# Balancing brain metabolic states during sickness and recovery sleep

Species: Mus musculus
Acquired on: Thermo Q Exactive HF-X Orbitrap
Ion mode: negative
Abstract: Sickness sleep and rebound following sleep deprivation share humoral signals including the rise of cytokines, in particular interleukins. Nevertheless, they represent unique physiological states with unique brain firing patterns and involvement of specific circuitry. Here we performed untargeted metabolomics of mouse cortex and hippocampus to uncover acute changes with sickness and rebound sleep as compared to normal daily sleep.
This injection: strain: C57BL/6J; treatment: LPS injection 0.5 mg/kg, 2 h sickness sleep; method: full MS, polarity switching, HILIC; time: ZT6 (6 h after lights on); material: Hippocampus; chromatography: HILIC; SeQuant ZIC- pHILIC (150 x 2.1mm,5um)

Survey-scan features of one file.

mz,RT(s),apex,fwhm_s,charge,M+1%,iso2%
236.9123,731,1.2e6,9,-,-,-
143.1076,733,2.9e6,4,-,-,-
174.9754,733,1.8e6,16,-,-,-
174.9433,733,6.0e5,37,-,-,-
350.9737,733,3.4e5,17,-,-,-
93.0345,735,3.3e6,4,-,-,-
174.9364,735,1.3e6,7,-,-,-
802.8053,735,3.0e5,12,-,-,-
138.0196,736,3.4e6,6,-,-,-
174.9524,736,2.6e6,24,-,-,-
174.9525,736,2.3e6,9,-,-,-
156.9427,736,7.0e5,19,-,-,-
174.9693,736,4.3e5,9,-,-,-
116.9284,736,4.2e5,54,-,-,-
93.0345,737,4.1e6,22,-,-,-
219.1753,737,3.1e6,8,-,-,-
143.1076,737,3.0e6,17,-,-,-
112.0515,737,1.9e6,8,-,-,-
275.8818,737,7.9e5,76,1,16,-
350.9101,737,6.3e5,21,-,-,-
889.8031,737,4.2e5,21,-,-,-
91.0220,738,4.6e6,10,-,-,-
176.9606,738,3.4e6,7,-,-,-
350.8674,738,3.6e5,62,-,-,-
121.0294,739,4.0e6,7,-,-,-
129.0920,739,2.3e6,16,-,-,-
174.9610,741,1.6e6,55,-,-,-
156.9298,743,5.3e5,12,-,-,-
84.0090,744,1.8e6,4,-,-,-
178.9151,744,1.0e6,18,2,14,-
272.8874,744,3.9e5,33,-,-,-
156.9626,744,3.5e5,7,-,-,-
266.8973,744,2.9e5,15,-,-,-
174.9757,745,1.2e6,9,-,-,-
87.0451,746,2.8e6,15,-,-,-
112.0515,746,1.6e6,7,-,-,-
156.9420,746,5.6e5,11,-,-,-
336.8685,747,2.5e6,18,-,-,-
129.0920,747,2.5e6,15,-,-,-
84.0090,747,1.7e6,4,-,-,-
358.8378,747,5.5e5,15,-,-,-
174.9694,747,4.6e5,17,-,-,-
174.9989,747,3.2e5,12,-,-,-
512.8324,748,7.3e5,19,-,-,-
156.9497,748,4.6e5,39,-,-,-
350.9331,748,4.4e5,57,-,-,-
87.0450,750,3.1e6,6,-,-,-
219.1753,750,2.9e6,20,-,-,-
174.9384,750,1.4e6,9,-,-,-
174.9758,752,1.4e6,17,-,-,-
350.9082,752,5.6e5,22,-,-,-
156.9623,752,4.6e5,12,-,-,-
174.9143,752,2.8e5,55,-,-,-
93.0345,753,3.9e6,24,-,-,-
73.0294,753,2.1e6,12,-,-,-
112.0515,753,1.7e6,20,-,-,-
171.1390,753,1.5e6,134,-,-,-
89.0243,753,1.2e6,63,-,-,-
234.9357,753,6.3e5,27,-,-,-
121.0294,754,3.9e6,20,-,-,-
214.9365,755,1.8e6,8,-,-,-
143.1076,756,3.0e6,9,-,-,-
350.9756,756,2.9e5,38,-,-,-
101.0243,757,7.4e5,184,-,-,-
101.0607,759,4.3e6,18,-,-,-
138.0195,759,3.7e6,8,-,-,-
115.0763,760,4.6e6,4,-,-,-
84.0090,760,1.7e6,10,-,-,-
91.0220,762,4.5e6,8,-,-,-
87.0450,762,3.2e6,20,-,-,-
96.9695,762,2.4e6,31,-,-,-
320.0620,762,1.2e6,9,1,15,-
496.0263,762,1.2e6,9,1,20,-
727.7966,762,2.7e5,83,1,55,-
240.0513,762,2.6e5,8,-,-,-
138.0196,763,3.6e6,6,-,-,-
143.1076,763,2.8e6,6,-,-,-
174.9756,763,1.5e6,13,-,-,-
302.0516,763,5.7e5,7,-,-,-
156.9624,763,4.5e5,21,-,-,-
174.9480,764,3.6e5,31,-,-,-
157.1232,766,4.0e6,30,-,-,-
890.7874,766,3.6e5,9,-,-,-
91.0220,769,4.5e6,10,-,-,-
237.9076,769,7.7e5,8,-,-,-
234.9357,769,6.7e5,107,-,-,-
129.0920,771,2.4e6,45,-,-,-
121.0293,772,4.1e6,8,-,-,-
219.1753,772,2.7e6,11,-,-,-
218.8984,772,3.4e5,12,-,-,-
112.0515,773,1.9e6,10,-,-,-
84.0090,774,1.8e6,20,-,-,-
174.9736,774,5.8e5,12,-,-,-
93.0344,777,3.7e6,6,-,-,-
143.1076,777,3.0e6,6,-,-,-
174.9711,777,3.2e5,13,-,-,-
156.9628,778,2.8e5,6,-,-,-
112.9371,779,1.0e6,13,-,-,-
156.9301,779,4.8e5,45,-,-,-
115.0763,780,4.3e6,10,-,-,-
87.0450,780,3.1e6,9,-,-,-
174.9520,780,2.3e6,45,-,-,-
174.9377,780,1.5e6,33,-,-,-
350.9079,780,6.1e5,38,-,-,-
288.9011,780,3.1e5,13,-,-,-
121.0293,781,4.1e6,10,-,-,-
174.9526,782,2.1e6,55,-,-,-
713.8397,782,2.8e5,36,-,-,-
138.0195,784,3.8e6,11,-,-,-
156.9501,784,4.5e5,37,-,-,-
101.0607,785,3.9e6,11,-,-,-
176.9606,785,2.9e6,20,-,-,-
317.8737,785,1.2e6,10,-,-,-
112.0515,787,1.8e6,16,-,-,-
165.0191,787,3.5e5,18,-,-,-
158.4332,787,3.0e5,13,-,-,-
219.1753,788,3.2e6,25,-,-,-
143.1076,788,3.1e6,17,-,-,-
726.7947,788,2.4e6,130,-,-,-
166.9936,788,1.1e6,55,-,-,-
179.0559,788,1.1e6,36,-,-,-
87.0450,789,3.0e6,12,1,6,-
84.0090,789,1.6e6,7,-,-,-
174.9752,789,1.4e6,26,-,-,-
174.9984,789,2.8e5,22,-,-,-
96.9600,790,4.9e5,52,-,-,-
350.9096,791,5.3e5,43,-,-,-
93.0345,792,3.7e6,16,-,-,-
96.9695,792,2.1e6,7,-,-,-
801.8214,792,4.4e5,40,-,-,-
350.9731,792,3.0e5,25,-,-,-
121.0294,793,3.8e6,6,-,-,-
174.9752,793,1.5e6,8,-,-,-
157.1232,796,4.0e6,16,-,-,-
101.0607,796,4.0e6,6,-,-,-
84.0090,796,1.8e6,10,-,-,-
121.0293,797,3.9e6,16,-,-,-
138.0195,797,3.6e6,15,-,-,-
902.7583,797,3.3e5,71,-,-,-
87.0450,798,3.0e6,6,-,-,-
143.1076,799,3.0e6,6,-,-,-
350.9332,799,4.7e5,162,-,-,-
156.9497,799,4.7e5,19,-,-,-
350.9088,799,4.5e5,28,-,-,-
101.0607,800,4.1e6,4,-,-,-
96.9696,801,2.0e6,8,-,-,-
214.9365,801,1.8e6,15,-,-,-
93.0012,801,7.4e5,16,-,-,-
165.0191,801,4.1e5,15,-,-,-
350.8674,801,3.1e5,15,-,-,-
397.8401,801,2.8e5,10,-,-,-
112.0515,802,1.7e6,12,-,-,-
174.9378,802,1.5e6,15,-,-,-
156.9301,802,4.7e5,15,-,-,-
101.0607,803,3.8e6,7,-,-,-
93.0345,803,3.7e6,11,-,-,-
219.1753,806,2.8e6,8,-,-,-
84.0090,806,1.6e6,6,1,6,-
87.0450,807,2.8e6,15,-,-,-
73.0294,810,1.9e6,15,-,-,-
145.0981,810,5.3e5,12,-,-,-
863.8840,810,3.5e5,9,-,-,-
101.0607,811,3.9e6,13,-,-,-
350.9092,811,3.8e5,28,-,-,-
121.0293,814,3.8e6,4,-,-,-
135.0450,814,3.1e5,163,-,-,-
174.9378,815,1.4e6,12,-,-,-
156.9297,815,4.3e5,13,-,-,-
350.8669,815,2.7e5,15,-,-,-
138.0195,816,3.6e6,12,-,-,-
165.0192,816,3.5e5,74,-,-,-
219.1753,817,2.8e6,8,-,-,-
73.0294,817,1.7e6,13,-,-,-
156.9498,817,4.2e5,21,-,-,-
156.9422,817,3.8e5,15,-,-,-
214.9366,818,1.9e6,22,-,-,-
112.0515,818,1.7e6,9,-,-,-
174.9525,818,1.6e6,22,-,-,-
238.8831,818,2.8e5,12,-,-,-
84.0090,819,1.7e6,25,-,-,-
179.0560,819,1.0e6,181,-,-,-
174.9654,819,3.4e5,9,-,-,-
121.0294,820,4.1e6,11,-,-,-
89.0243,820,1.2e6,30,-,-,-
157.1232,821,4.1e6,16,-,-,-
93.0345,821,3.9e6,6,-,-,-
238.8974,821,4.8e5,11,-,-,-
238.8603,821,4.3e5,10,-,-,-
174.9750,824,1.5e6,15,-,-,-
414.8555,824,1.4e6,11,-,-,-
478.7906,824,7.2e5,7,-,-,-
512.8323,824,6.5e5,11,-,-,-
87.0450,825,3.0e6,11,-,-,-
129.0920,825,2.5e6,37,-,-,-
174.9623,825,8.5e5,24,-,-,-
73.0294,826,1.7e6,4,-,-,-
398.8241,827,3.7e6,9,-,-,-
93.0345,827,3.6e6,15,-,-,-
198.9084,827,1.0e6,9,-,-,-
132.2698,827,2.9e5,10,-,-,-
